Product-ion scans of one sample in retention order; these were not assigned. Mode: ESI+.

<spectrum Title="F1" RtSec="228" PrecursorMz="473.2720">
<mass_to_charge>86.097 116.109 146.123 156.137 174.151 199.181 200.133 200.146 200.187 227.178 247.131 247.143 248.140 277.196 314.121 416.213 473.273</mass_to_charge>
<relInt>43 3 2 4 4 100 2 2 20 54 34 7 3 2 2 3 4</relInt>
</spectrum>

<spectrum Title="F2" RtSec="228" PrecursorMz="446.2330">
<mass_to_charge>68.057 87.042 89.061 103.039 103.081 119.077 133.085 133.099 147.070 147.123 163.102 174.154 259.135 290.181 295.045 346.187 357.727 359.137 365.176 384.186 388.206 410.221 412.121 428.208 428.263 429.229 429.265 430.277</mass_to_charge>
<relInt>13 23 31 100 21 9 53 15 13 14 8 14 10 9 11 10 21 9 8 13 20 9 12 9 10 9 9 9</relInt>
</spectrum>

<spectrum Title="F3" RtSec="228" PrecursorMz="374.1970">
<mass_to_charge>86.095 102.058 116.108 121.071 132.098 132.104 135.082 142.128 156.030 164.113 174.148 215.138 215.147 225.130 243.126 277.178 286.161 301.125 314.093 314.183 317.122 323.064 327.085 328.201 330.127 356.124 356.180 374.195</mass_to_charge>
<relInt>46 59 39 44 51 52 60 54 45 95 56 56 68 39 40 41 76 45 51 49 89 40 65 40 39 64 62 100</relInt>
</spectrum>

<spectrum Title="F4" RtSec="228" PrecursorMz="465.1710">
<mass_to_charge>107.049 112.117 120.082 134.117 137.106 153.080 206.100 206.139 208.160 237.038 239.165 240.084 254.077 259.033 277.060 298.139 304.064 307.101 307.123 319.137 349.174 349.189 366.237 406.259 407.188 407.209 408.188 408.221</mass_to_charge>
<relInt>5 7 7 5 12 14 6 6 5 7 5 5 5 6 6 7 5 6 5 9 5 7 5 9 100 19 12 7</relInt>
</spectrum>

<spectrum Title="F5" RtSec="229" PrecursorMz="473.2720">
<mass_to_charge>86.098 114.091 174.154 199.181 200.183 200.197 227.176 228.177 228.185 247.131 248.136 315.169 340.258 360.234 360.406 394.089 456.241 473.271</mass_to_charge>
<relInt>50 3 4 100 6 4 51 4 3 31 3 2 3 3 2 3 2 2</relInt>
</spectrum>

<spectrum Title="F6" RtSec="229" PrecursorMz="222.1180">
<mass_to_charge>108.081 109.088 136.076 137.084 138.084 138.093 204.140</mass_to_charge>
<relInt>13 6 24 100 3 7 2</relInt>
</spectrum>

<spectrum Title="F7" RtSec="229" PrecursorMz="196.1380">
<mass_to_charge>68.056 79.052 91.056 92.049 94.064 95.051 96.081 97.075 105.066 107.084 112.061 112.068 113.963 120.047 121.033 123.034 124.113 133.047 140.059 141.065 141.072 144.082 152.121 153.070 166.077 169.110 180.089 181.092</mass_to_charge>
<relInt>35 29 13 18 12 21 43 12 13 13 19 18 18 12 15 41 25 11 100 15 24 12 14 14 18 12 13 15</relInt>
</spectrum>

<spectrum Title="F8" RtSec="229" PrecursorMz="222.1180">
<mass_to_charge>108.082 109.088 136.077 137.084 138.090</mass_to_charge>
<relInt>13 5 26 100 10</relInt>
</spectrum>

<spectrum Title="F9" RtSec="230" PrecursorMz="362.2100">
<mass_to_charge>82.067 105.065 113.062 119.086 120.090 121.084 125.095 126.065 138.105 159.088 161.012 190.105 206.128 209.058 209.100 215.142 227.106 232.035 234.156 241.180 248.160 258.047 259.146 278.150 280.160 314.170 327.075 344.204</mass_to_charge>
<relInt>49 48 59 51 69 59 56 70 73 61 61 51 74 53 65 75 60 50 78 48 53 64 77 48 69 50 100 80</relInt>
</spectrum>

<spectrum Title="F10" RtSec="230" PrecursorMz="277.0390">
<mass_to_charge>77.047 115.063 129.052 132.086 133.064 133.101 135.082 137.100 143.086 147.043 150.093 160.055 161.059 161.071 161.100 175.113 176.106 178.094 179.071 189.055 189.067 189.131 230.133 231.132 238.055 241.124 259.141 260.167</mass_to_charge>
<relInt>29 33 27 30 37 30 25 40 28 47 23 42 100 33 23 33 23 42 34 69 28 27 25 23 28 22 97 28</relInt>
</spectrum>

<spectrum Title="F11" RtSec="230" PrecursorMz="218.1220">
<mass_to_charge>132.083 145.089 158.097 158.109 159.097 160.099 171.106 172.115 174.093 175.096 175.102 175.123 188.106 188.118 189.115 202.124</mass_to_charge>
<relInt>3 2 9 2 2 3 4 7 100 3 2 3 19 9 6 2</relInt>
</spectrum>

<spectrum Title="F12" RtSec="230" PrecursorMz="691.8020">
<mass_to_charge>136.077 207.165 230.088 245.108 245.118 320.053 335.120 369.189 463.193 504.224 538.109 543.241 545.514 560.769 569.784 601.782 633.787 648.271 652.272 677.806 677.821 678.324 678.346 678.829 682.800 683.298 683.335 683.820</mass_to_charge>
<relInt>17 16 17 15 14 15 13 21 13 26 12 12 13 21 23 14 13 16 17 30 69 100 28 29 29 21 24 13</relInt>
</spectrum>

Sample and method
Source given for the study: cover crops
Preparation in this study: Root exudates analyzed by UPLC coupled to Xevo G2-XS Q-TOF mass spectrometer in fast DDA mode.
Material: root exudate
Data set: CoverCrop RootExudates LCMS/MS DDA
